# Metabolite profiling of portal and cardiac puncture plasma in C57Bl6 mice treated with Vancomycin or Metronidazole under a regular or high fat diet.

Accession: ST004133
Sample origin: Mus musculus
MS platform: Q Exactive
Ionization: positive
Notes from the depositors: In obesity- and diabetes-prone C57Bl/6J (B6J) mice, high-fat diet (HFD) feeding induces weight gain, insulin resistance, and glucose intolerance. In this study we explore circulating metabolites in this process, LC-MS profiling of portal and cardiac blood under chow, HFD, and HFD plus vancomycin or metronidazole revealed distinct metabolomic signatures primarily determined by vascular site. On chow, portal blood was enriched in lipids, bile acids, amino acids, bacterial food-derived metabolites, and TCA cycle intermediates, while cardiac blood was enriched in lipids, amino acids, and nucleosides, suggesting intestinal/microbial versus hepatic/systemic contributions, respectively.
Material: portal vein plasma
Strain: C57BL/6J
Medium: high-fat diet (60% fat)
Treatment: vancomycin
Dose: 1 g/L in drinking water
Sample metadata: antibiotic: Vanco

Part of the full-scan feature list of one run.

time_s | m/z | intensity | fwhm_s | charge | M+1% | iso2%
121 | 497.057 | 4.8e5 | 8 | - | - | -
121 | 283.048 | 3.0e5 | 8 | - | - | -
121 | 196.125 | 2.9e5 | 19 | - | - | -
121 | 287.042 | 2.6e5 | 8 | - | - | -
121 | 495.059 | 1.7e5 | 8 | - | - | -
121 | 336.050 | 6.5e5 | 8 | - | - | -
121 | 717.054 | 6.1e5 | 8 | - | - | -
121 | 393.047 | 3.2e5 | 7 | - | - | -
121 | 338.047 | 1.2e6 | 10 | - | - | -
121 | 342.042 | 4.1e5 | 8 | - | - | -
122 | 139.122 | 1.8e5 | 7 | - | - | -
122 | 102.127 | 8.0e5 | 8 | 1 | 7 | -
123 | 212.148 | 2.5e5 | 20 | - | - | -
123 | 167.153 | 2.0e5 | 7 | - | - | -
123 | 94.065 | 1.6e5 | 22 | - | - | -
123 | 232.153 | 9.8e5 | 8 | 1 | 12 | -
124 | 369.349 | 8.4e5 | 19 | 1 | 30 | -
124 | 184.985 | 2.8e5 | 12 | - | - | -
124 | 460.266 | 2.1e5 | 13 | - | - | -
124 | 171.185 | 2.5e5 | 15 | - | - | -
124 | 143.153 | 1.9e5 | 12 | - | - | -
124 | 169.085 | 2.5e6 | 1 | - | - | -
125 | 86.096 | 5.7e5 | 1 | - | - | -
125 | 144.981 | 3.5e5 | 1 | - | - | -
125 | 114.091 | 2.4e5 | 88 | - | - | -
125 | 146.979 | 1.7e5 | 1 | - | - | -
125 | 130.060 | 4.8e5 | 21 | - | - | -
126 | 169.085 | 2.1e6 | 2 | - | - | -
126 | 226.082 | 2.4e5 | 11 | - | - | -
128 | 85.039 | 2.4e5 | 17 | - | - | -
128 | 250.986 | 3.4e5 | 18 | - | - | -
129 | 240.179 | 1.8e5 | 13 | - | - | -
130 | 206.080 | 2.0e5 | 6 | - | - | -
133 | 624.442 | 3.1e5 | 6 | 1 | 45 | -
134 | 225.998 | 7.5e5 | 6 | - | - | -
135 | 333.188 | 3.3e5 | 6 | 1 | 18 | -
137 | 372.125 | 8.5e5 | 6 | 1 | 16 | 4
137 | 189.061 | 1.8e5 | 4 | - | - | -
137 | 371.121 | 4.1e5 | 5 | - | - | -
138 | 266.137 | 1.8e5 | 6 | - | - | -
138 | 380.334 | 2.8e5 | 2 | 1 | 29 | -
138 | 151.074 | 1.6e6 | 3 | 1 | 8 | -
138 | 255.157 | 6.2e5 | 4 | 1 | 16 | -
138 | 291.178 | 4.8e5 | 3 | - | - | -
138 | 373.137 | 3.5e5 | 2 | 1 | 22 | -
138 | 248.147 | 3.3e5 | 3 | - | - | -
138 | 227.087 | 2.2e5 | 3 | - | - | -
138 | 355.123 | 2.0e5 | 4 | - | - | -
138 | 336.235 | 1.8e5 | 4 | - | - | -
138 | 252.158 | 1.7e5 | 11 | - | - | -
138 | 256.225 | 9.9e5 | 2 | 1 | 17 | -
138 | 205.106 | 9.5e5 | 3 | 1 | 11 | -
138 | 315.131 | 7.9e5 | 3 | 1 | 16 | -
138 | 172.169 | 3.0e5 | 2 | - | - | -
138 | 391.147 | 2.8e5 | 3 | 1 | 20 | -
138 | 150.090 | 2.7e5 | 3 | - | - | -
138 | 544.226 | 2.1e5 | 2 | 1 | 30 | -
138 | 489.206 | 2.0e5 | 2 | - | - | -
139 | 173.116 | 1.2e6 | 2 | 1 | 13 | -
139 | 155.106 | 8.0e5 | 3 | 1 | 11 | -
139 | 250.176 | 3.3e5 | 2 | - | - | -
139 | 137.095 | 3.1e5 | 3 | - | - | -
139 | 95.085 | 2.8e5 | 3 | - | - | -
139 | 261.131 | 2.8e5 | 3 | - | - | -
139 | 386.140 | 2.5e5 | 2 | - | - | -
139 | 496.205 | 2.4e5 | 3 | - | - | -
139 | 190.143 | 2.3e5 | 2 | - | - | -
139 | 154.085 | 2.2e5 | 3 | - | - | -
139 | 375.152 | 1.9e5 | 3 | - | - | -
139 | 211.168 | 1.9e6 | 2 | 1 | 13 | -
139 | 273.252 | 1.5e6 | 2 | 1 | 16 | -
139 | 193.158 | 1.4e6 | 2 | 1 | 15 | -
139 | 175.147 | 7.2e5 | 2 | 1 | 13 | -
139 | 166.085 | 6.0e5 | 2 | - | - | -
139 | 345.142 | 3.6e5 | 3 | - | - | -
139 | 258.204 | 3.5e5 | 2 | - | - | -
139 | 241.142 | 3.3e5 | 3 | - | - | -
139 | 328.318 | 3.2e5 | 2 | 1 | 22 | -
139 | 243.121 | 2.9e5 | 3 | - | - | -
139 | 326.303 | 2.7e5 | 2 | - | - | -
139 | 152.070 | 2.6e5 | 4 | - | - | -
139 | 167.106 | 2.5e5 | 3 | - | - | -
139 | 109.101 | 2.3e5 | 2 | - | - | -
139 | 161.131 | 2.3e5 | 2 | - | - | -
139 | 254.210 | 1.9e5 | 2 | - | - | -
139 | 363.152 | 1.9e5 | 2 | - | - | -
139 | 116.106 | 1.8e5 | 3 | - | - | -
139 | 272.220 | 1.7e5 | 2 | - | - | -
139 | 559.170 | 1.7e5 | 2 | - | - | -
139 | 144.981 | 1.4e6 | 1 | - | - | -
139 | 197.153 | 5.3e5 | 2 | - | - | -
139 | 185.114 | 4.9e5 | 1 | - | - | -
139 | 259.236 | 4.1e5 | 2 | - | - | -
139 | 438.376 | 4.0e5 | 3 | 1 | 30 | -
139 | 179.142 | 3.8e5 | 2 | - | - | -
139 | 540.231 | 3.8e5 | 2 | 1 | 31 | -
139 | 394.223 | 3.2e5 | 2 | 1 | 20 | -
139 | 300.287 | 2.9e5 | 2 | 1 | 21 | -
139 | 466.407 | 2.3e5 | 2 | 1 | 28 | -
139 | 178.085 | 2.1e5 | 3 | - | - | -
139 | 185.030 | 1.8e5 | 8 | - | - | -
139 | 167.153 | 1.8e5 | 1 | - | - | -
139 | 343.162 | 1.6e5 | 2 | - | - | -
139 | 246.058 | 1.2e6 | 2 | 1 | 14 | -
139 | 153.090 | 8.4e5 | 2 | 1 | 14 | -
139 | 363.217 | 8.1e5 | 9 | 1 | 24 | -
139 | 224.184 | 6.3e5 | 3 | 1 | 11 | -
139 | 377.168 | 5.5e5 | 3 | 1 | 22 | -
139 | 452.391 | 4.5e5 | 2 | 1 | 24 | -
139 | 131.106 | 4.4e5 | 2 | - | - | -
139 | 87.080 | 3.0e5 | 2 | - | - | -
139 | 73.064 | 2.9e5 | 2 | - | - | -
139 | 289.246 | 2.8e5 | 2 | - | - | -
139 | 217.161 | 2.6e5 | 3 | - | - | -
139 | 224.090 | 2.4e5 | 4 | - | - | -
139 | 191.127 | 2.0e5 | 3 | - | - | -
139 | 252.215 | 1.8e5 | 2 | - | - | -
139 | 346.146 | 1.7e5 | 2 | - | - | -
140 | 615.427 | 2.6e6 | 3 | 1 | 35 | 8
140 | 200.163 | 6.7e5 | 2 | 1 | 15 | -
140 | 145.060 | 3.1e5 | 4 | - | - | -
140 | 105.090 | 2.2e5 | 3 | - | - | -
140 | 287.084 | 1.7e5 | 2 | - | - | -
140 | 218.152 | 1.7e5 | 2 | - | - | -
140 | 230.174 | 6.3e5 | 3 | 1 | 16 | -
140 | 370.059 | 5.4e5 | 2 | 1 | 15 | -
140 | 279.091 | 3.4e5 | 2 | - | - | -
140 | 159.101 | 2.1e5 | 5 | - | - | -
140 | 378.199 | 2.1e5 | 5 | - | - | -
140 | 343.185 | 1.7e5 | 2 | - | - | -
140 | 212.163 | 5.8e5 | 2 | 1 | 13 | -
140 | 424.360 | 5.4e5 | 3 | 1 | 23 | -
140 | 189.063 | 3.1e5 | 4 | - | - | -
140 | 113.034 | 2.1e5 | 4 | - | - | -
141 | 74.096 | 1.1e6 | 2 | - | - | -
141 | 253.052 | 7.5e5 | 3 | 1 | 8 | -
141 | 232.068 | 7.2e5 | 4 | - | - | -
141 | 139.075 | 4.6e5 | 4 | - | - | -
141 | 276.128 | 3.3e5 | 4 | - | - | -
141 | 186.148 | 2.9e5 | 5 | - | - | -
141 | 249.031 | 2.6e5 | 3 | - | - | -
141 | 182.018 | 2.4e5 | 4 | - | - | -
141 | 149.026 | 5.6e5 | 8 | 1 | 9 | -
141 | 244.225 | 3.3e5 | 3 | 1 | 19 | -
142 | 325.037 | 2.0e5 | 3 | - | - | -
142 | 160.071 | 1.6e5 | 6 | - | - | -
142 | 342.064 | 1.5e6 | 4 | 1 | 14 | 5
142 | 242.210 | 7.2e5 | 6 | 1 | 18 | -
142 | 216.158 | 5.8e5 | 6 | - | - | -
142 | 198.148 | 4.2e5 | 4 | 1 | 14 | -
142 | 191.106 | 3.7e5 | 3 | 1 | 16 | -
142 | 242.173 | 3.1e5 | 4 | - | - | -
142 | 130.122 | 2.5e5 | 3 | - | - | -
142 | 169.133 | 2.1e5 | 3 | - | - | -
143 | 174.050 | 9.1e5 | 8 | - | - | -
143 | 302.230 | 3.5e5 | 4 | - | - | -
143 | 135.101 | 3.5e5 | 84 | - | - | -
143 | 361.137 | 1.8e6 | 8 | 1 | 18 | 3
143 | 203.076 | 7.6e5 | 8 | - | - | -
143 | 128.045 | 4.7e5 | 8 | - | - | -
143 | 212.091 | 2.6e5 | 16 | - | - | -
143 | 173.070 | 2.4e5 | 3 | - | - | -
143 | 171.050 | 2.3e5 | 8 | - | - | -
143 | 217.055 | 9.0e5 | 9 | - | - | -
144 | 171.148 | 9.5e5 | 9 | - | - | -
144 | 172.132 | 8.8e5 | 6 | - | - | -
144 | 219.173 | 1.9e5 | 14 | - | - | -
146 | 288.215 | 5.4e5 | 6 | 1 | 18 | -
146 | 165.090 | 2.8e5 | 18 | - | - | -
146 | 219.021 | 7.9e5 | 4 | 1 | 11 | -
146 | 202.143 | 3.4e5 | 11 | 1 | 22 | -
146 | 184.132 | 3.1e5 | 8 | - | - | -
146 | 683.127 | 2.5e5 | 8 | - | - | -
147 | 137.070 | 4.5e5 | 5 | - | - | -
147 | 426.318 | 5.5e5 | 7 | - | - | -
147 | 682.121 | 3.1e5 | 8 | - | - | -
147 | 190.085 | 2.5e5 | 5 | 1 | 12 | -
147 | 373.271 | 2.5e5 | 7 | - | - | -
149 | 391.281 | 5.1e5 | 10 | - | - | -
149 | 274.199 | 4.9e5 | 8 | - | - | -
149 | 223.987 | 4.1e5 | 59 | - | - | -
149 | 258.095 | 3.4e5 | 15 | - | - | -
149 | 288.251 | 4.0e5 | 7 | - | - | -
150 | 244.116 | 1.7e5 | 12 | - | - | -
150 | 216.194 | 1.3e6 | 6 | 1 | 13 | -
150 | 170.117 | 7.9e5 | 11 | 1 | 11 | -
150 | 132.101 | 2.3e6 | 17 | - | - | -
150 | 332.252 | 5.2e5 | 18 | - | - | -
150 | 272.184 | 1.9e5 | 14 | 1 | 15 | -
150 | 181.052 | 1.8e5 | 11 | - | - | -
151 | 200.091 | 2.1e5 | 20 | - | - | -
151 | 258.058 | 2.0e6 | 7 | - | - | -
152 | 214.084 | 1.9e5 | 2 | - | - | -
152 | 463.853 | 1.7e5 | 13 | - | - | -
152 | 188.127 | 4.0e5 | 11 | - | - | -
152 | 259.061 | 2.2e5 | 7 | - | - | -
153 | 288.198 | 1.1e6 | 17 | - | - | -
153 | 269.184 | 3.3e5 | 22 | - | - | -
153 | 114.029 | 2.8e5 | 14 | - | - | -
153 | 295.046 | 2.0e5 | 20 | - | - | -
153 | 461.855 | 1.8e5 | 13 | - | - | -
153 | 251.183 | 3.5e5 | 13 | 1 | 15 | -
154 | 86.096 | 4.0e5 | 21 | - | - | -
154 | 128.106 | 2.4e5 | 32 | - | - | -
155 | 235.168 | 6.6e5 | 15 | - | - | -
155 | 177.090 | 6.1e5 | 8 | 1 | 14 | -
155 | 171.075 | 6.5e5 | 15 | - | - | -
155 | 223.025 | 6.1e5 | 20 | 1 | 7 | -
155 | 319.126 | 2.5e5 | 18 | 1 | 20 | -
155 | 177.042 | 1.7e5 | 54 | - | - | -
156 | 144.981 | 3.8e5 | 1 | - | - | -
156 | 146.979 | 2.5e5 | 1 | - | - | -
157 | 156.101 | 1.0e6 | 19 | - | - | -
157 | 288.079 | 2.3e5 | 9 | - | - | -
157 | 301.002 | 1.6e5 | 17 | - | - | -
157 | 247.053 | 8.6e5 | 9 | - | - | -
158 | 151.005 | 7.4e5 | 21 | - | - | -
158 | 172.071 | 3.1e5 | 10 | - | - | -
158 | 228.158 | 1.8e5 | 14 | - | - | -
160 | 193.142 | 6.8e5 | 15 | - | - | -
162 | 200.127 | 2.8e5 | 15 | - | - | -
162 | 194.080 | 3.8e5 | 13 | 1 | 10 | -
167 | 186.111 | 1.9e5 | 15 | 1 | 15 | -
167 | 144.981 | 1.8e5 | 2 | - | - | -
168 | 74.060 | 5.0e5 | 11 | - | - | -
168 | 233.090 | 3.5e5 | 11 | 1 | 15 | -
168 | 263.104 | 3.7e5 | 14 | - | - | -
168 | 259.187 | 3.1e5 | 11 | - | - | -
168 | 174.111 | 7.4e5 | 14 | - | - | -
168 | 285.045 | 2.0e5 | 55 | - | - | -
169 | 130.064 | 2.7e5 | 16 | 1 | 17 | -
169 | 159.091 | 2.2e5 | 15 | - | - | -
169 | 174.050 | 1.3e6 | 18 | - | - | -
169 | 292.163 | 7.2e5 | 14 | 1 | 17 | -
169 | 205.096 | 5.1e5 | 15 | 1 | 12 | -
170 | 188.070 | 3.1e5 | 14 | - | - | -
171 | 294.138 | 3.2e5 | 18 | 1 | 12 | -
171 | 128.053 | 2.9e5 | 20 | - | - | -
172 | 237.168 | 2.1e5 | 18 | - | - | -
173 | 165.111 | 2.4e5 | 16 | - | - | -
173 | 700.566 | 1.8e5 | 15 | - | - | -
173 | 217.055 | 1.6e6 | 19 | - | - | -
173 | 201.101 | 7.1e5 | 15 | - | - | -
173 | 229.096 | 5.9e5 | 15 | 1 | 15 | -
173 | 713.060 | 5.7e5 | 55 | - | - | -
173 | 160.096 | 2.4e5 | 17 | - | - | -
173 | 249.081 | 2.0e5 | 18 | - | - | -
173 | 181.052 | 6.5e5 | 18 | - | - | -
173 | 243.096 | 4.7e5 | 20 | 1 | 12 | 38
173 | 386.197 | 1.8e5 | 18 | - | - | -
175 | 267.095 | 2.2e5 | 18 | - | - | -
175 | 172.096 | 1.8e5 | 12 | - | - | -
176 | 715.057 | 4.6e5 | 55 | - | - | -
176 | 444.054 | 3.0e5 | 55 | - | - | -
176 | 338.047 | 5.5e5 | 55 | - | - | -
176 | 711.063 | 5.0e5 | 55 | - | - | -
176 | 342.042 | 2.0e5 | 55 | - | - | -
176 | 369.185 | 1.9e5 | 21 | - | - | -
176 | 501.051 | 1.7e5 | 55 | - | - | -
177 | 137.070 | 5.5e5 | 10 | 1 | 9 | -
177 | 99.043 | 3.2e5 | 21 | - | - | -
178 | 337.173 | 2.5e5 | 18 | 1 | 20 | -
178 | 497.057 | 1.9e5 | 55 | - | - | -
178 | 709.066 | 2.6e5 | 55 | - | - | -
178 | 244.062 | 1.9e5 | 55 | - | - | -
179 | 74.096 | 8.7e5 | 12 | - | - | -
179 | 81.033 | 2.9e5 | 20 | - | - | -
179 | 262.036 | 2.0e5 | 12 | - | - | -
179 | 117.054 | 5.3e5 | 8 | 1 | 7 | -
179 | 336.050 | 3.0e5 | 54 | - | - | -
179 | 717.054 | 2.7e5 | 55 | - | - | -
180 | 179.127 | 3.1e5 | 19 | - | - | -
182 | 74.096 | 7.8e5 | 2 | - | - | -
182 | 117.054 | 4.7e5 | 1 | - | - | -
183 | 111.055 | 3.9e5 | 2 | - | - | -
183 | 114.037 | 2.9e5 | 20 | - | - | -
183 | 91.021 | 2.1e5 | 11 | - | - | -
183 | 97.039 | 5.6e5 | 14 | - | - | -
184 | 446.051 | 3.5e5 | 55 | - | - | -
184 | 160.132 | 1.8e5 | 17 | - | - | -
184 | 448.048 | 2.4e5 | 53 | - | - | -
184 | 277.116 | 5.0e5 | 16 | - | - | -
184 | 340.044 | 4.3e5 | 54 | - | - | -
184 | 404.261 | 2.2e5 | 18 | - | - | -
185 | 76.272 | 3.4e5 | 1 | - | - | -
186 | 171.050 | 2.5e5 | 16 | - | - | -
187 | 347.121 | 1.9e6 | 17 | - | - | -
187 | 499.054 | 2.3e5 | 55 | - | - | -
187 | 79.021 | 4.0e5 | 8 | - | - | -
187 | 203.076 | 5.0e5 | 15 | - | - | -
188 | 111.055 | 1.4e6 | 10 | - | - | -
188 | 348.124 | 3.3e5 | 18 | - | - | -
189 | 245.075 | 1.5e6 | 21 | - | - | -
189 | 74.096 | 8.1e5 | 2 | - | - | -
189 | 208.096 | 7.6e5 | 12 | - | - | -
189 | 128.045 | 4.3e5 | 11 | - | - | -
189 | 166.085 | 2.3e5 | 12 | - | - | -
189 | 233.090 | 1.7e5 | 11 | - | - | -
190 | 86.096 | 3.5e5 | 4 | - | - | -
190 | 286.210 | 2.5e6 | 18 | - | - | -
190 | 212.163 | 9.5e5 | 18 | - | - | -
190 | 76.272 | 4.5e5 | 10 | - | - | -
190 | 128.045 | 3.9e5 | 5 | - | - | -
190 | 270.187 | 2.0e5 | 17 | - | - | -
191 | 74.096 | 8.0e5 | 3 | - | - | -
191 | 194.047 | 4.8e5 | 8 | - | - | -
191 | 230.137 | 1.8e5 | 13 | 1 | 14 | -
191 | 158.044 | 1.7e5 | 11 | - | - | -
191 | 269.184 | 1.3e6 | 17 | - | - | -
191 | 252.104 | 4.0e5 | 11 | - | - | -
191 | 76.271 | 3.0e5 | 3 | - | - | -
191 | 182.080 | 3.0e5 | 7 | 1 | 9 | -
191 | 128.106 | 1.8e5 | 35 | - | - | -
192 | 131.117 | 6.3e5 | 18 | 1 | 7 | -
192 | 287.214 | 3.6e5 | 18 | - | - | -
192 | 668.453 | 3.1e5 | 19 | 1 | 38 | -
192 | 178.085 | 3.1e5 | 7 | 1 | 12 | -
192 | 689.472 | 2.0e5 | 22 | 1 | 18 | -
192 | 136.075 | 1.8e5 | 6 | - | - | -
192 | 224.090 | 1.7e6 | 7 | 1 | 12 | -
192 | 76.272 | 4.5e5 | 4 | - | - | -
193 | 79.021 | 3.6e5 | 4 | - | - | -
194 | 331.268 | 2.7e5 | 19 | - | - | -
194 | 708.445 | 2.4e5 | 17 | - | - | -
194 | 291.168 | 1.3e6 | 19 | 1 | 17 | -
194 | 223.153 | 4.5e5 | 21 | 1 | 12 | -
195 | 74.096 | 6.3e5 | 5 | - | - | -
196 | 685.168 | 1.2e6 | 14 | 1 | 42 | 35
196 | 76.272 | 4.2e5 | 6 | - | - | -
196 | 76.271 | 2.6e5 | 1 | - | - | -
196 | 731.521 | 4.1e5 | 15 | 1 | 39 | 13
196 | 74.351 | 3.3e5 | 2 | - | - | -
196 | 74.350 | 1.9e5 | 2 | - | - | -
197 | 124.086 | 1.1e6 | 2 | - | - | -
197 | 86.096 | 4.9e5 | 1 | - | - | -
197 | 682.120 | 2.0e5 | 19 | - | - | -
198 | 74.351 | 3.9e5 | 2 | - | - | -
198 | 86.059 | 3.7e5 | 5 | - | - | -
200 | 632.166 | 2.5e6 | 13 | 1 | 45 | 11
200 | 652.148 | 2.0e6 | 12 | 1 | 38 | 27
200 | 665.164 | 4.6e5 | 7 | - | - | -
200 | 74.463 | 1.7e5 | 11 | - | - | -
200 | 619.180 | 1.9e5 | 11 | 1 | 15 | -
200 | 74.351 | 4.2e5 | 1 | - | - | -
200 | 614.176 | 1.1e6 | 10 | 1 | 39 | -
200 | 667.179 | 8.2e5 | 11 | 1 | 32 | -
200 | 684.138 | 6.4e5 | 10 | - | - | -
200 | 700.132 | 6.1e5 | 11 | - | - | -
200 | 657.198 | 5.5e5 | 10 | 1 | 44 | -
200 | 611.245 | 4.2e5 | 10 | 1 | 42 | 15
200 | 619.158 | 3.6e5 | 9 | - | - | -
200 | 649.168 | 2.9e5 | 8 | 1 | 37 | -
200 | 702.128 | 2.2e5 | 7 | - | - | -
200 | 655.128 | 1.7e5 | 11 | - | - | -
201 | 654.126 | 3.8e5 | 13 | - | - | -
201 | 76.272 | 2.9e5 | 5 | - | - | -
201 | 648.161 | 2.2e5 | 10 | - | - | -
201 | 678.170 | 1.9e5 | 10 | - | - | -
202 | 618.177 | 1.3e6 | 11 | - | - | -
202 | 701.136 | 2.6e5 | 11 | - | - | -
202 | 685.140 | 2.4e5 | 9 | - | - | -
202 | 686.135 | 2.1e5 | 11 | - | - | -
202 | 655.152 | 2.0e5 | 12 | - | - | -
203 | 656.125 | 1.8e5 | 13 | 1 | 40 | -
203 | 144.981 | 3.0e5 | 12 | - | - | -
203 | 146.979 | 1.8e5 | 10 | - | - | -
203 | 199.143 | 1.1e6 | 14 | - | - | -
203 | 669.145 | 5.9e5 | 14 | - | - | -
204 | 774.213 | 6.0e5 | 9 | 1 | 54 | 13
204 | 116.045 | 4.1e5 | 3 | - | - | -
205 | 668.142 | 1.8e6 | 15 | - | - | -
205 | 631.157 | 5.7e5 | 13 | - | - | -
205 | 165.111 | 3.6e5 | 17 | 1 | 10 | -
205 | 74.096 | 5.9e5 | 4 | - | - | -
206 | 86.060 | 4.2e5 | 8 | - | - | -
206 | 74.351 | 3.5e5 | 3 | - | - | -
206 | 79.021 | 3.3e5 | 4 | - | - | -
206 | 667.135 | 1.9e6 | 17 | - | - | -
206 | 674.129 | 2.4e5 | 9 | 1 | 41 | 32
206 | 146.080 | 1.1e6 | 20 | - | - | -
206 | 670.140 | 4.7e5 | 15 | 1 | 30 | -
206 | 697.205 | 4.1e5 | 17 | - | - | -
206 | 190.052 | 3.1e5 | 14 | - | - | -
206 | 669.130 | 4.4e5 | 12 | - | - | -
207 | 74.060 | 2.2e5 | 15 | - | - | -
207 | 86.060 | 4.4e5 | 6 | - | - | -
209 | 192.068 | 2.4e5 | 10 | - | - | -
209 | 703.134 | 6.4e5 | 7 | 1 | 39 | 64
209 | 666.126 | 5.4e5 | 12 | - | - | -
209 | 650.132 | 4.2e5 | 7 | - | - | -
209 | 651.138 | 3.1e5 | 17 | - | - | -
209 | 702.103 | 2.6e5 | 6 | 1 | 39 | 62
209 | 698.208 | 1.9e5 | 18 | - | - | -
209 | 686.108 | 1.7e5 | 7 | 1 | 40 | 72
209 | 701.094 | 1.7e5 | 6 | - | - | -
211 | 208.063 | 9.5e5 | 11 | - | - | -
212 | 238.106 | 3.7e5 | 11 | - | - | -
212 | 144.065 | 2.1e5 | 13 | - | - | -
214 | 79.021 | 4.4e5 | 15 | - | - | -
214 | 132.065 | 2.9e5 | 13 | - | - | -
